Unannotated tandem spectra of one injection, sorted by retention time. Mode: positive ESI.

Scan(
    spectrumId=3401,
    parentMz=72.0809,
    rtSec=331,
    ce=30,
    mz_array=np.array([72.0810, 55.0547]),
    intensity_array=np.array([100, 5])
)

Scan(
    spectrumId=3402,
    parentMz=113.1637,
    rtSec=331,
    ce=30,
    mz_array=np.array([70.0654, 96.0809, 68.0495]),
    intensity_array=np.array([100, 96, 40])
)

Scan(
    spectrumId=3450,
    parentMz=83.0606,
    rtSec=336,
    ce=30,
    mz_array=np.array([83.0605, 56.0499]),
    intensity_array=np.array([100, 2])
)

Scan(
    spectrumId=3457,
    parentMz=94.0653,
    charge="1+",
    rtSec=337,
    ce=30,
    mz_array=np.array([94.0654, 85.0646]),
    intensity_array=np.array([100, 1])
)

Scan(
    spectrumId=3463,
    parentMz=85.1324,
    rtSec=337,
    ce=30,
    mz_array=np.array([68.1297, 66.1156, 85.1324]),
    intensity_array=np.array([100, 47, 46])
)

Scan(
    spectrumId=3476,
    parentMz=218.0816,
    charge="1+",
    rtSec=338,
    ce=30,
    mz_array=np.array([218.0818, 190.0865]),
    intensity_array=np.array([100, 1])
)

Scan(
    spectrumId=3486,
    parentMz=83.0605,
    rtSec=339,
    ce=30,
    mz_array=np.array([83.0605, 56.0499]),
    intensity_array=np.array([100, 2])
)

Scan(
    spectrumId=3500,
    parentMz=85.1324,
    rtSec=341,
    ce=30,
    mz_array=np.array([68.1297, 85.1324, 66.1156]),
    intensity_array=np.array([100, 48, 48])
)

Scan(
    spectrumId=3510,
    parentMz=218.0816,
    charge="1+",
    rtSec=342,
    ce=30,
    mz_array=np.array([218.0818, 198.6061]),
    intensity_array=np.array([100, 1])
)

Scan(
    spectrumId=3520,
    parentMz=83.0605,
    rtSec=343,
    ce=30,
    mz_array=np.array([83.0605, 56.0498]),
    intensity_array=np.array([100, 2])
)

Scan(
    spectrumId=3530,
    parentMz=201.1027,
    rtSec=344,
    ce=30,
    mz_array=np.array([201.1027, 200.1861, 201.1947]),
    intensity_array=np.array([100, 1, 1])
)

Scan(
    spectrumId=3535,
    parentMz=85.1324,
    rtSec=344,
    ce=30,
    mz_array=np.array([68.1297, 66.1156, 85.1323]),
    intensity_array=np.array([100, 48, 48])
)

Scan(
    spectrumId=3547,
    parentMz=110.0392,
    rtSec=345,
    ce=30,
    mz_array=np.array([82.0653, 67.0419, 110.0369, 80.0497]),
    intensity_array=np.array([100, 43, 17, 16])
)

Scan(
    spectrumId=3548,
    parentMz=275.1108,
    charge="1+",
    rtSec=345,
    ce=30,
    mz_array=np.array([275.1109, 70.0652, 125.0715]),
    intensity_array=np.array([100, 1, 1])
)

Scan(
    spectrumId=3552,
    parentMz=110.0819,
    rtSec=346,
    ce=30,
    mz_array=np.array([82.0653, 67.0419, 80.0497, 110.0840, 55.0546]),
    intensity_array=np.array([100, 49, 19, 19, 16])
)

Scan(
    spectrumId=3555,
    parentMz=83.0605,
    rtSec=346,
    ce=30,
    mz_array=np.array([83.0605, 56.0499]),
    intensity_array=np.array([100, 2])
)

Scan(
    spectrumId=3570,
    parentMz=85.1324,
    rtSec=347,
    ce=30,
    mz_array=np.array([68.1297, 85.1324, 66.1156]),
    intensity_array=np.array([100, 47, 45])
)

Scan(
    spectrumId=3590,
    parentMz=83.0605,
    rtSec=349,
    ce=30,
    mz_array=np.array([83.0605, 56.0498]),
    intensity_array=np.array([100, 2])
)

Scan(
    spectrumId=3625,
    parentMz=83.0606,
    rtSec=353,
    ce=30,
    mz_array=np.array([83.0605, 56.0499]),
    intensity_array=np.array([100, 2])
)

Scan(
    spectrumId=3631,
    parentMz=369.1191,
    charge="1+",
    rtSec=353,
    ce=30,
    mz_array=np.array([177.0551, 145.0288]),
    intensity_array=np.array([100, 19])
)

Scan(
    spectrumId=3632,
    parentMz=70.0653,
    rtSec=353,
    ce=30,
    mz_array=np.array([70.0653, 68.0496]),
    intensity_array=np.array([100, 2])
)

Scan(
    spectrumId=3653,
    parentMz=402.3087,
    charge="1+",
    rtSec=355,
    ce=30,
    mz_array=np.array([59.0608, 86.0967, 227.1767, 199.1819]),
    intensity_array=np.array([100, 4, 3, 2])
)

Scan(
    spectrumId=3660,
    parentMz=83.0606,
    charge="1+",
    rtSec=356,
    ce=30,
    mz_array=np.array([83.0605, 56.0499]),
    intensity_array=np.array([100, 2])
)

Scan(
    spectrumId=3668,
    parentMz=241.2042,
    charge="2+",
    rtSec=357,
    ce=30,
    mz_array=np.array([58.0655, 342.2651, 241.2042, 123.1171, 81.0701, 140.1436, 84.0808, 343.2685, 57.0703]),
    intensity_array=np.array([100, 65, 60, 29, 14, 9, 7, 6, 3])
)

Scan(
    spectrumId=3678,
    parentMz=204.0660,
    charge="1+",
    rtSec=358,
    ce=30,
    mz_array=np.array([81.0337, 204.0666]),
    intensity_array=np.array([100, 5])
)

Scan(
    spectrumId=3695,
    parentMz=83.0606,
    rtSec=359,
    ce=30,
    mz_array=np.array([83.0605, 56.0499]),
    intensity_array=np.array([100, 2])
)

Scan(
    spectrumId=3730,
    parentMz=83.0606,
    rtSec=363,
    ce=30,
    mz_array=np.array([83.0606, 56.0499]),
    intensity_array=np.array([100, 2])
)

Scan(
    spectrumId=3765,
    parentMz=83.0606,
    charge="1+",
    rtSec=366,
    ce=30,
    mz_array=np.array([83.0606, 56.0499]),
    intensity_array=np.array([100, 2])
)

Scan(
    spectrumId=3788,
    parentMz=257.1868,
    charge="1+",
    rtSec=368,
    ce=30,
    mz_array=np.array([98.0967, 257.1867]),
    intensity_array=np.array([100, 59])
)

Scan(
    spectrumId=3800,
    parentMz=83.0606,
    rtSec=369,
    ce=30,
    mz_array=np.array([83.0606, 56.0500]),
    intensity_array=np.array([100, 2])
)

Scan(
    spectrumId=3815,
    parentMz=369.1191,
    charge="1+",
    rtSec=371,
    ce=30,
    mz_array=np.array([177.0551, 145.0288]),
    intensity_array=np.array([100, 18])
)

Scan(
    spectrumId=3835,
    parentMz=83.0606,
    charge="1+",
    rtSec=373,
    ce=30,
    mz_array=np.array([83.0606, 56.0498]),
    intensity_array=np.array([100, 2])
)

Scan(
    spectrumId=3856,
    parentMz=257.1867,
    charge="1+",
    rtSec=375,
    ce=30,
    mz_array=np.array([98.0967, 257.1866]),
    intensity_array=np.array([100, 61])
)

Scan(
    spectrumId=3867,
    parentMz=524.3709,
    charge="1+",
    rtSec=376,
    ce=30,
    mz_array=np.array([59.0607]),
    intensity_array=np.array([100])
)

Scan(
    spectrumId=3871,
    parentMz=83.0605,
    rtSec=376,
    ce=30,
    mz_array=np.array([83.0606, 56.0499]),
    intensity_array=np.array([100, 3])
)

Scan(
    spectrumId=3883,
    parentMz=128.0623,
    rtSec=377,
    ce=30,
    mz_array=np.array([128.0624, 57.3254, 58.1140, 118.6566, 72.8519]),
    intensity_array=np.array([100, 1, 1, 1, 1])
)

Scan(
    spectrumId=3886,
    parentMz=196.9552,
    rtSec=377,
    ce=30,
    mz_array=np.array([155.0857, 182.1093, 169.1015]),
    intensity_array=np.array([100, 97, 59])
)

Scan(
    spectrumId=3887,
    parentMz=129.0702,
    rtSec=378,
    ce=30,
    mz_array=np.array([129.0708, 62.6800, 57.8038, 54.3607]),
    intensity_array=np.array([100, 5, 5, 4])
)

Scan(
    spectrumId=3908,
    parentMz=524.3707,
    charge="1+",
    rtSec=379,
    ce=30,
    mz_array=np.array([59.0607]),
    intensity_array=np.array([100])
)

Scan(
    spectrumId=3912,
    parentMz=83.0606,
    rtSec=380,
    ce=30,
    mz_array=np.array([83.0606, 56.0499]),
    intensity_array=np.array([100, 2])
)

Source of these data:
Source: Homo sapiens
Instrument: Thermo Q Exactive Plus Orbitrap
Time: time point 14
Method: HILIC, positive mode
Material: jejunum lumen supernatant
Sample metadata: factor: Time point 14
Project: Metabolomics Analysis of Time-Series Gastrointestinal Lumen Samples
